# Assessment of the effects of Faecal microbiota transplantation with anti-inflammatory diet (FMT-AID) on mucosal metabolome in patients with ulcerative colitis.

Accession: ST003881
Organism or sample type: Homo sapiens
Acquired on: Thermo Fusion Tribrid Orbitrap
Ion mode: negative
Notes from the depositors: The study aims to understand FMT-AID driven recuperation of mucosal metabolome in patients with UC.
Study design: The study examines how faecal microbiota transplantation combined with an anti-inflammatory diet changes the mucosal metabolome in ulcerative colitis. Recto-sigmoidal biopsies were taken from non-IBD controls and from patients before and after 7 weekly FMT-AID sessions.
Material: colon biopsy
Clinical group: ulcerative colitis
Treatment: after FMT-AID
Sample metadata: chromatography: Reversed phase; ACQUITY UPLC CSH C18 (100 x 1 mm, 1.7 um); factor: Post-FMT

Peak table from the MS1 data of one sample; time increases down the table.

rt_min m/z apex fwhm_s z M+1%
5.57 464.215 1.2e4 7 - -
5.57 197.963 1.1e4 50 - -
5.60 186.056 2.3e5 7 1 10
5.60 227.140 1.1e5 16 1 11
5.60 142.066 1.0e5 7 - -
5.60 245.129 9.5e4 7 - -
5.60 316.947 5.4e4 66 - -
5.60 191.946 4.4e4 68 - -
5.60 226.965 4.2e4 61 - -
5.60 146.961 3.5e4 68 - -
5.60 384.935 2.0e4 12 - -
5.60 174.926 1.7e4 71 - -
5.60 111.009 1.5e4 139 - -
5.60 253.918 1.3e4 40 - -
5.60 294.983 1.2e4 61 - -
5.60 478.057 1.0e4 28 - -
5.63 285.908 1.4e5 71 - -
5.63 732.287 1.3e5 9 1 32
5.63 242.943 1.3e5 62 - -
5.63 248.960 1.1e5 66 - -
5.63 180.973 7.5e4 68 - -
5.63 400.197 7.1e4 7 - -
5.63 164.927 6.2e4 71 - -
5.63 335.890 5.6e4 69 - -
5.63 277.065 5.5e4 12 - -
5.63 310.931 5.1e4 63 - -
5.63 326.903 3.5e4 73 - -
5.63 260.916 3.2e4 63 - -
5.63 194.924 3.1e4 69 - -
5.63 306.076 2.7e4 12 - -
5.63 299.919 2.5e4 73 - -
5.63 481.139 2.5e4 7 - -
5.63 328.903 2.4e4 61 - -
5.63 372.188 2.1e4 9 - -
5.63 416.215 2.0e4 9 - -
5.63 294.953 1.9e4 55 - -
5.63 295.127 1.9e4 12 - -
5.63 178.948 1.7e4 55 - -
5.63 148.918 1.6e4 62 - -
5.63 188.933 1.5e4 73 - -
5.63 291.044 1.4e4 7 - -
5.63 293.114 1.3e4 9 - -
5.63 511.150 1.1e4 9 - -
5.63 457.586 1.1e4 49 - -
5.65 240.994 2.3e5 7 - -
5.65 253.046 8.8e4 7 - -
5.65 497.188 3.7e4 9 - -
5.65 160.976 2.8e4 57 - -
5.65 189.931 2.2e4 68 - -
5.65 330.167 1.5e4 11 - -
5.65 699.379 1.4e4 9 - -
5.65 366.130 1.3e4 7 - -
5.65 218.982 1.3e4 7 - -
5.65 325.107 1.3e4 45 - -
5.65 224.921 1.0e4 9 - -
5.68 544.225 6.0e4 7 - -
5.68 192.066 4.4e4 5 - -
5.68 227.103 3.9e4 9 - -
5.68 219.087 3.5e4 5 - -
5.68 302.135 3.2e4 9 - -
5.68 176.035 2.4e4 12 - -
5.68 236.092 1.5e4 5 - -
5.68 163.040 1.1e4 30 - -
5.71 516.241 1.1e4 7 - -
5.74 774.350 2.4e5 9 - -
5.74 380.713 1.8e5 7 - -
5.74 797.353 1.6e5 9 - -
5.74 822.833 7.8e4 11 1 18
5.74 92.007 5.8e4 254 - -
5.74 814.840 4.1e4 12 2 49
5.74 943.846 3.9e4 11 - -
5.74 707.955 3.9e4 7 - -
5.74 172.910 3.7e4 9 - -
5.74 88.004 3.5e4 422 - -
5.74 823.334 3.4e4 11 - -
5.74 91.095 3.2e4 5 - -
5.74 791.837 2.7e4 11 - -
5.74 251.113 1.8e4 9 - -
5.74 944.347 1.7e4 7 - -
5.74 823.310 1.6e4 25 2 55
5.74 209.067 1.1e4 87 - -
5.74 135.045 1.0e4 7 - -
5.77 526.160 4.5e4 7 - -
5.77 91.004 4.4e4 18 - -
5.80 258.041 5.9e4 5 - -
5.80 428.288 2.5e4 11 - -
5.80 490.231 2.4e4 9 - -
5.80 194.892 1.3e4 25 - -
5.83 219.051 7.1e4 23 - -
5.83 191.058 6.7e4 10 - -
5.83 142.051 4.5e4 134 - -
5.83 192.050 3.8e4 10 - -
5.83 299.073 1.7e4 51 - -
5.83 465.086 1.6e4 28 - -
5.83 856.830 1.5e4 19 - -
5.83 758.237 1.4e4 26 - -
5.83 189.077 1.4e4 12 - -
5.83 229.156 1.1e4 12 - -
5.86 138.980 5.3e4 201 - -
5.86 192.030 4.5e4 12 - -
